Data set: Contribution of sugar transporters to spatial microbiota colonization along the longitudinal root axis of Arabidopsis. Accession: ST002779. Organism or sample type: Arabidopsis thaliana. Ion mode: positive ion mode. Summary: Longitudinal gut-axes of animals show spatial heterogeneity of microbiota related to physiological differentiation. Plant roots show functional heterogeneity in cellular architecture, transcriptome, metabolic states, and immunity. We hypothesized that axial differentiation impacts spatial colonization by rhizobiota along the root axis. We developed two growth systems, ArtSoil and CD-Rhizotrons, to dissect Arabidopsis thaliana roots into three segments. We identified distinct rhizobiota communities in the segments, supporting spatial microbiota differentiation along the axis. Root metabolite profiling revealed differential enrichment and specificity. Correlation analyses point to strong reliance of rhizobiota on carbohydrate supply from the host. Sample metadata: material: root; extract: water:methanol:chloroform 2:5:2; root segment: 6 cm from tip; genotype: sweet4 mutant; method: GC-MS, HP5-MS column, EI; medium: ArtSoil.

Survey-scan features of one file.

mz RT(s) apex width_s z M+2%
132.0 981 3.3e3 3 - -
327.2 982 4.1e3 2 1 -
129.0 982 2.7e3 3 - -
413.1 983 1.4e3 2 1 -
83.0 986 1.5e3 2 - -
157.0 986 2.2e3 3 - -
205.1 986 1.1e4 2 1 -
262.1 986 1.9e3 2 - -
305.1 986 1.6e3 4 - -
327.3 986 1.1e4 2 1 8
217.1 986 7.6e3 3 1 14
103.0 986 6.2e3 3 - -
229.0 986 1.9e3 2 - -
89.0 986 1.6e3 5 - -
290.1 989 4.3e3 2 - -
291.0 989 1.5e3 2 - -
316.1 990 1.5e3 2 1 -
204.1 993 5.7e3 2 - -
293.1 993 1.7e3 2 1 25
97.1 995 2.7e3 3 - -
83.1 995 1.7e3 3 - -
155.1 996 2.8e3 2 - -
139.1 996 2.7e3 2 - -
111.0 996 1.9e3 2 - -
157.1 996 6.3e3 2 1 -
229.1 996 1.9e3 2 - -
143.0 996 1.4e3 2 - -
319.1 996 3.7e3 4 1 -
205.0 999 2.4e3 8 - -
221.0 1001 3.0e3 2 - -
295.0 1001 1.9e3 2 1 27
319.1 1002 1.9e3 2 - -
139.1 1002 4.2e3 3 - -
97.0 1002 3.8e3 3 - -
83.0 1002 2.8e3 3 - -
125.0 1002 1.6e3 3 - -
157.1 1002 8.6e3 3 1 13
126.0 1002 6.8e3 3 - -
155.1 1002 4.1e3 2 - -
111.1 1002 3.6e3 2 - -
229.1 1002 2.8e3 3 - -
231.1 1002 2.0e3 3 - -
143.0 1002 2.0e3 2 - -
247.1 1002 1.7e3 2 1 22
108.0 1002 1.6e3 2 - -
218.0 1005 2.0e3 4 - -
221.0 1007 1.7e3 2 - -
139.1 1011 3.2e3 2 - -
231.1 1011 1.5e3 3 - -
157.1 1012 7.4e3 2 1 19
82.0 1012 4.5e3 2 - -
68.0 1012 3.2e3 2 - -
155.0 1012 3.0e3 2 - -
111.0 1012 2.6e3 2 - -
123.0 1012 2.1e3 2 - -
201.1 1012 1.8e3 2 - -
122.0 1012 1.5e3 2 - -
337.2 1012 1.1e4 1 1 -
81.1 1012 8.1e3 2 - -
129.0 1012 7.2e3 6 - -
67.0 1012 7.0e3 2 - -
95.1 1012 6.6e3 2 - -
262.2 1012 5.6e3 2 1 -
96.1 1012 5.5e3 3 - -
109.0 1012 4.7e3 1 - -
150.1 1012 4.5e3 2 - -
97.0 1012 4.3e3 3 - -
145.0 1012 4.0e3 6 - -
135.0 1012 3.9e3 2 - -
83.0 1012 3.7e3 2 - -
80.0 1012 3.7e3 2 - -
110.1 1012 3.4e3 2 - -
121.1 1012 3.4e3 1 - -
229.1 1012 3.2e3 2 1 -
178.1 1012 2.8e3 2 - -
94.0 1012 2.7e3 2 - -
164.0 1012 2.5e3 1 - -
136.0 1012 2.3e3 2 - -
124.0 1012 1.8e3 2 - -
151.0 1012 1.8e3 3 - -
118.0 1012 1.7e3 5 - -
173.0 1012 1.7e3 2 - -
187.0 1012 1.6e3 1 - -
220.2 1012 2.6e3 2 - -
163.0 1012 2.0e3 2 - -
222.1 1013 1.7e3 2 - -
339.3 1013 7.4e3 2 1 -
185.0 1013 1.9e3 4 - -
199.0 1013 1.8e3 4 - -
264.1 1013 1.5e3 2 - -
117.0 1014 9.2e3 6 - -
160.0 1014 1.6e3 2 - -
314.2 1014 8.8e3 2 1 8
92.0 1015 1.5e3 2 - -
108.0 1015 3.7e3 2 - -
93.0 1015 3.6e3 2 - -
107.0 1015 2.8e3 2 - -
335.2 1015 2.8e3 1 1 -
122.0 1015 2.1e3 2 - -
163.0 1015 1.5e3 2 - -
136.0 1015 1.5e3 2 - -
91.0 1015 2.9e3 2 - -
339.2 1016 6.5e3 2 - -
98.0 1016 1.8e3 6 - -
264.1 1016 1.5e3 2 - -
84.0 1016 2.2e3 4 - -
189.0 1018 2.2e3 2 - -
262.1 1018 2.6e3 2 - -
202.0 1018 2.1e3 2 - -
337.2 1018 1.5e3 2 1 -
364.1 1018 2.6e3 2 - -
394.1 1018 2.0e3 2 - -
114.0 1018 1.5e3 2 - -
277.1 1018 1.4e3 1 - -
305.0 1018 2.0e3 2 - -
393.1 1018 1.8e3 2 - -
372.1 1019 2.2e3 1 1 21
112.1 1023 8.2e3 2 - -
115.0 1023 5.1e3 2 - -
91.0 1023 3.4e3 2 - -
140.1 1023 2.0e3 2 - -
108.0 1023 1.5e3 2 - -
67.1 1023 1.3e4 2 - -
84.1 1023 1.2e4 2 - -
72.1 1023 1.1e4 2 - -
85.1 1023 1.1e4 2 - -
241.1 1023 1.0e4 2 - -
109.1 1023 1.0e4 2 - -
215.1 1023 9.8e3 2 - -
61.0 1023 9.7e3 2 1 7
105.0 1023 9.6e3 2 - -
89.0 1023 9.5e3 2 - -
99.0 1023 8.9e3 2 - -
70.1 1023 8.9e3 2 - -
188.1 1023 8.3e3 2 - -
173.1 1023 7.0e3 2 - -
199.1 1023 6.6e3 2 - -
93.1 1023 5.5e3 2 - -
121.1 1023 5.4e3 2 1 -
101.0 1023 5.4e3 2 - -
154.1 1023 5.1e3 2 - -
223.2 1023 4.9e3 2 - -
125.1 1023 4.9e3 2 - -
157.1 1023 4.7e3 2 - -
355.3 1023 4.6e3 2 - -
82.1 1023 4.5e3 2 - -
285.2 1023 4.5e3 2 - -
123.1 1023 4.2e3 2 - -
339.2 1023 3.6e3 2 - -
113.1 1023 3.6e3 2 - -
87.0 1023 3.5e3 2 - -
86.1 1023 3.2e3 2 - -
216.1 1023 2.9e3 2 - -
139.0 1023 2.8e3 2 - -
189.1 1023 2.7e3 2 - -
256.0 1023 2.1e3 5 - -
312.2 1023 2.0e3 1 - -
88.0 1023 1.8e3 2 - -
224.1 1023 1.7e3 2 - -
90.0 1023 1.6e3 2 - -
177.0 1023 1.5e3 2 - -
94.0 1023 1.4e3 2 - -
196.0 1023 1.4e3 2 - -
271.2 1023 1.2e4 2 1 14
327.2 1023 8.0e3 2 1 -
135.1 1023 6.8e3 2 1 27
229.1 1023 6.1e3 2 - -
96.0 1023 5.2e3 2 - -
311.2 1023 5.2e3 2 - -
174.1 1023 5.1e3 2 - -
283.1 1023 5.1e3 2 1 -
213.1 1023 4.8e3 2 1 -
107.0 1023 4.6e3 2 - -
68.1 1023 4.1e3 2 - -
269.1 1023 3.9e3 2 - -
210.1 1023 2.9e3 2 - -
110.0 1023 2.9e3 2 - -
168.1 1023 2.4e3 2 - -
167.1 1023 2.3e3 2 - -
106.0 1023 2.1e3 4 - -
163.1 1023 2.1e3 2 - -
237.1 1023 1.8e3 2 - -
124.0 1023 1.8e3 2 - -
266.2 1023 1.7e3 1 - -
286.2 1023 1.6e3 2 - -
291.1 1025 6.3e3 2 - -
292.1 1025 2.3e3 2 - -
293.0 1025 1.4e3 2 - -
192.0 1025 2.4e3 3 - -
204.1 1025 7.6e3 3 - -
239.0 1025 4.4e3 2 - -
142.0 1025 2.6e3 4 - -
205.0 1025 2.2e3 6 - -
367.0 1025 1.8e3 2 - -
217.1 1026 8.6e3 8 - -
398.1 1026 7.5e3 2 1 19
230.1 1026 4.9e3 3 - -
345.1 1026 4.1e3 2 - -
373.0 1026 3.0e3 2 1 25
181.0 1026 2.8e3 3 - -
